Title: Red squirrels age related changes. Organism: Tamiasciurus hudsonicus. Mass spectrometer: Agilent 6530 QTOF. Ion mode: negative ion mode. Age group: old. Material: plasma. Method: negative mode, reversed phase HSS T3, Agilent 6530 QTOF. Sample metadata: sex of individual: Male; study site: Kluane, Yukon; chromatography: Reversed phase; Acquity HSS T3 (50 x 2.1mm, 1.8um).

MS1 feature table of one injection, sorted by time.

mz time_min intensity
697.364 21.97 4.9e3
331.206 21.98 1.4e3
321.240 21.99 1.5e3
435.310 21.99 1.4e3
690.278 22.00 3.0e3
369.219 22.00 2.6e3
837.469 22.00 2.4e3
896.532 22.00 2.2e3
768.295 22.00 2.1e3
622.292 22.01 8.2e3
636.263 22.01 7.2e3
700.312 22.01 6.9e3
504.310 22.01 6.8e3
650.279 22.01 6.7e3
694.289 22.01 3.0e3
687.409 22.01 3.0e3
505.320 22.01 2.2e3
712.264 22.01 1.7e3
762.274 22.01 1.7e3
283.231 22.01 1.3e3
163.897 22.01 3.2e3
635.413 22.01 2.4e3
129.936 22.02 4.0e3
121.905 22.02 1.4e3
317.212 22.03 6.0e3
378.267 22.03 5.1e3
173.926 22.03 4.4e3
279.233 22.03 1.7e3
598.252 22.03 1.6e3
159.946 22.03 1.4e3
391.288 22.04 8.0e3
656.322 22.04 7.7e3
381.260 22.04 7.1e3
544.267 22.04 6.7e3
119.036 22.04 6.5e3
594.305 22.04 5.6e3
314.119 22.04 4.8e3
957.596 22.04 4.7e3
337.238 22.04 4.2e3
674.274 22.04 2.3e3
660.262 22.04 2.3e3
179.056 22.04 2.2e3
466.296 22.04 2.1e3
646.290 22.04 2.0e3
953.559 22.04 1.8e3
215.033 22.04 1.8e3
584.276 22.04 1.7e3
662.287 22.04 1.6e3
487.331 22.04 1.5e3
653.384 22.05 6.9e3
675.361 22.05 4.2e3
602.303 22.05 4.0e3
309.175 22.05 3.4e3
717.331 22.05 2.8e3
132.941 22.05 2.1e3
379.263 22.05 1.9e3
680.320 22.05 1.9e3
604.302 22.05 1.9e3
576.206 22.05 1.8e3
742.275 22.05 1.4e3
407.282 22.05 1.3e3
450.335 22.06 7.6e3
438.261 22.06 2.9e3
981.593 22.06 2.4e3
98.939 22.06 1.9e3
977.564 22.06 1.8e3
753.388 22.06 1.5e3
724.306 22.06 1.4e3
618.625 22.06 1.4e3
467.297 22.06 1.4e3
747.353 22.06 1.3e3
460.364 22.06 7.9e3
568.267 22.06 6.6e3
119.908 22.06 2.6e3
347.257 22.06 2.4e3
498.320 22.06 2.4e3
165.894 22.06 1.4e3
343.229 22.06 1.3e3
378.271 22.07 4.5e3
558.239 22.07 2.1e3
552.330 22.08 4.7e3
407.289 22.08 2.1e3
768.428 22.08 1.4e3
134.893 22.09 4.0e3
389.164 22.09 2.7e3
279.164 22.09 2.4e3
542.294 22.09 1.4e3
335.221 22.10 6.4e3
333.220 22.10 3.9e3
887.555 22.10 2.7e3
397.173 22.10 1.9e3
888.536 22.10 1.6e3
682.393 22.10 1.3e3
365.231 22.11 3.6e3
426.172 22.11 1.6e3
622.291 22.11 6.5e3
840.508 22.11 6.0e3
700.309 22.11 5.9e3
816.572 22.11 3.3e3
269.212 22.11 3.0e3
833.568 22.11 2.1e3
768.293 22.11 1.8e3
650.276 22.12 7.0e3
636.262 22.12 6.5e3
227.201 22.12 4.9e3
213.186 22.12 2.4e3
790.528 22.12 2.4e3
701.449 22.13 8.0e3
382.182 22.13 5.2e3
653.442 22.14 3.6e3
403.142 22.14 2.9e3
652.436 22.15 5.0e3
386.197 22.15 3.6e3
401.147 22.15 3.1e3
866.590 22.16 4.4e3
602.303 22.16 2.5e3
591.339 22.16 2.1e3
589.545 22.16 1.9e3
674.276 22.16 1.4e3
407.281 22.16 1.3e3
279.233 22.16 2.0e3
953.564 22.17 5.4e3
977.564 22.17 4.7e3
399.185 22.17 4.3e3
798.524 22.17 3.0e3
576.204 22.17 2.3e3
998.615 22.17 2.2e3
295.228 22.18 5.7e3
410.141 22.18 4.6e3
249.183 22.18 3.3e3
431.307 22.18 2.5e3
490.297 22.18 1.7e3
600.204 22.18 1.3e3
480.311 22.19 6.3e3
568.272 22.19 3.5e3
469.317 22.19 2.5e3
545.275 22.19 1.5e3
440.189 22.19 1.5e3
626.276 22.20 4.9e3
225.186 22.20 2.7e3
713.404 22.20 1.6e3
670.292 22.20 1.5e3
134.865 22.20 1.4e3
698.381 22.20 1.4e3
333.220 22.21 4.8e3
712.404 22.21 3.8e3
598.291 22.21 3.3e3
947.616 22.21 2.8e3
676.309 22.21 2.7e3
351.255 22.21 2.5e3
129.937 22.21 2.2e3
520.264 22.21 1.6e3
349.239 22.21 1.9e3
311.255 22.21 1.4e3
690.274 22.21 1.3e3
762.418 22.22 2.7e3
257.213 22.22 2.7e3
349.235 22.22 2.3e3
620.321 22.22 1.7e3
780.429 22.22 1.4e3
213.186 22.23 7.6e3
342.113 22.23 2.5e3
888.534 22.23 2.5e3
464.282 22.23 2.2e3
662.365 22.23 1.8e3
375.253 22.23 1.8e3
788.432 22.23 1.5e3
215.033 22.23 1.4e3
380.264 22.23 1.3e3
580.317 22.24 6.6e3
257.211 22.24 3.4e3
369.238 22.24 3.1e3
582.319 22.24 2.0e3
128.950 22.24 1.8e3
798.449 22.24 1.6e3
98.939 22.24 1.5e3
710.390 22.24 1.3e3
551.359 22.25 4.8e3
134.893 22.25 2.9e3
163.897 22.25 2.6e3
762.407 22.25 2.2e3
463.293 22.25 2.1e3
248.962 22.25 1.9e3
110.976 22.25 1.5e3
381.259 22.26 4.9e3
389.163 22.26 3.6e3
174.955 22.26 3.1e3
658.336 22.26 2.8e3
502.294 22.26 8.2e3
851.481 22.26 6.5e3
684.368 22.26 4.4e3
665.392 22.26 4.0e3
650.364 22.26 2.8e3
700.394 22.26 2.5e3
686.371 22.26 2.1e3
750.416 22.26 1.9e3
119.908 22.26 1.9e3
690.376 22.26 1.5e3
594.341 22.27 6.5e3
738.420 22.27 2.1e3
